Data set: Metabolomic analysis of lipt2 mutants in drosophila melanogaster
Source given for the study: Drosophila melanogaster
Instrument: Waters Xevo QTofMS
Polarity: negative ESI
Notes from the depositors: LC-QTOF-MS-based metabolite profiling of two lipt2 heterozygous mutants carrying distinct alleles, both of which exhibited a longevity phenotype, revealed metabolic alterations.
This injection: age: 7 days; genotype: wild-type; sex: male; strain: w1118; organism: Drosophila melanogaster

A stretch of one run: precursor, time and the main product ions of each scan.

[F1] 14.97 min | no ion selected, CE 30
Strong (above 15% of base peak): 99.9273, 100.9347, 130.9439, 255.2325, 283.2634, 284.2718, 459.3242, 778.4540, 779.4729, 780.4761, 805.4793, 829.4823, 855.5105, 856.5018
Weak (below 15%): 101.9323, 131.9477, 279.2332, 281.2483, 311.2968, 691.4365, 741.4826, 806.4926

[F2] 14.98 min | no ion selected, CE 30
Strong (above 15% of base peak): 99.9254, 100.9341, 130.9432, 131.9450, 255.2341, 269.2108, 283.2638, 311.2951, 312.2978, 491.3245, 693.4544, 743.5338, 779.4922, 780.4843, 781.4919, 805.4896, 806.4849, 855.4996, 856.5015
Weak (below 15%): 284.2644, 694.4525, 807.5036

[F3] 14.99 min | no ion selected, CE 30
Strong (above 15% of base peak): 99.9266, 100.9341, 130.9453, 200.8584, 255.2351, 256.2373, 269.2144, 283.2663, 311.2953, 491.3236, 693.4557, 743.5334, 744.5433, 767.4924, 779.5076, 780.4905, 781.4912, 805.4908, 806.4921, 855.5070, 856.5031
Weak (below 15%): 717.4709

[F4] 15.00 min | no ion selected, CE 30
Strong (above 15% of base peak): 99.9255, 100.9340, 130.9444, 235.0834, 255.2318, 256.2378, 269.2115, 283.2655, 311.2908, 491.3196, 693.4470, 717.4671, 743.5302, 744.5342, 779.5074, 780.4847, 781.4957, 805.4917, 806.4963, 831.5023, 832.5059, 855.5035

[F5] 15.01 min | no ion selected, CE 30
Strong (above 15% of base peak): 99.9258, 100.9349, 130.9447, 200.8561, 235.0808, 255.2350, 269.2137, 283.2628, 459.3316, 491.3286, 693.4530, 717.4738, 718.4764, 743.5251, 744.5314, 780.4886, 781.4926, 805.4900, 831.5049, 832.5169, 855.5199
Weak (below 15%): 256.2325

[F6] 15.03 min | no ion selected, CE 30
Strong (above 15% of base peak): 99.9271, 100.9348, 130.9448, 200.8581, 255.2330, 269.2132, 279.2306, 283.2638, 459.3300, 491.3217, 717.4747, 743.5038, 744.5070, 780.4844, 831.5057, 832.5064, 857.5209
Weak (below 15%): 101.9333, 131.9486, 281.2535, 805.4899, 833.5130

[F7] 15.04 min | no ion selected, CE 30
Strong (above 15% of base peak): 99.9262, 100.9338, 130.9428, 200.8602, 255.2348, 269.2068, 283.2656, 459.3299, 743.4928, 744.4902, 831.5058, 832.5090, 857.5183, 858.5250
Weak (below 15%): 101.9324, 279.2332, 460.3308, 717.4653, 756.4911, 769.5125, 833.5117, 859.5240

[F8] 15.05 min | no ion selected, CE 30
Strong (above 15% of base peak): 99.9260, 100.9335, 130.9444, 255.2360, 279.2337, 283.2721, 459.3261, 743.4857, 744.5016, 769.5004, 770.5109, 782.5120, 831.5045, 857.5128, 858.5209
Weak (below 15%): 101.9328, 200.8594, 695.4675, 783.5071, 832.4994, 859.5259, 869.4290

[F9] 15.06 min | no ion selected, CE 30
Strong (above 15% of base peak): 99.9261, 100.9331, 130.9441, 200.8622, 255.2337, 279.2353, 283.2658, 459.3221, 695.4678, 743.4933, 744.4940, 769.5044, 770.5098, 782.4969, 783.4991, 857.5201, 858.5204, 869.4307
Weak (below 15%): 101.9326, 771.5157, 807.5141, 831.5090

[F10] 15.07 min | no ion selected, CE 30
Strong (above 15% of base peak): 99.9261, 100.9352, 130.9445, 200.8591, 255.2339, 279.2314, 283.2657, 459.3299, 695.4728, 743.4849, 769.5048, 770.5129, 782.4973, 807.5063, 808.4936, 857.5155, 858.5277
Weak (below 15%): 101.9328, 131.9433, 771.5140, 783.5135, 869.4313

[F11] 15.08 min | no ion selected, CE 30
Strong (above 15% of base peak): 99.9263, 100.9335, 130.9439, 131.9440, 200.8587, 255.2329, 283.2647, 459.3304, 719.4904, 769.5013, 770.5010, 782.5004, 807.5080, 808.4928, 833.5198, 834.5269, 857.5163
Weak (below 15%): 101.9358, 279.2374, 695.4767, 783.4967, 858.5190

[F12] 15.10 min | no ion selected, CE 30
Strong (above 15% of base peak): 99.9267, 100.9326, 130.9438, 200.8562, 283.2634, 459.3262, 719.4910, 720.4882, 769.5073, 807.5084, 808.5062, 833.5219, 834.5244, 835.5268
Weak (below 15%): 101.9330, 131.9428, 255.2294, 279.2345, 479.3554, 758.4995, 770.5083, 782.4980
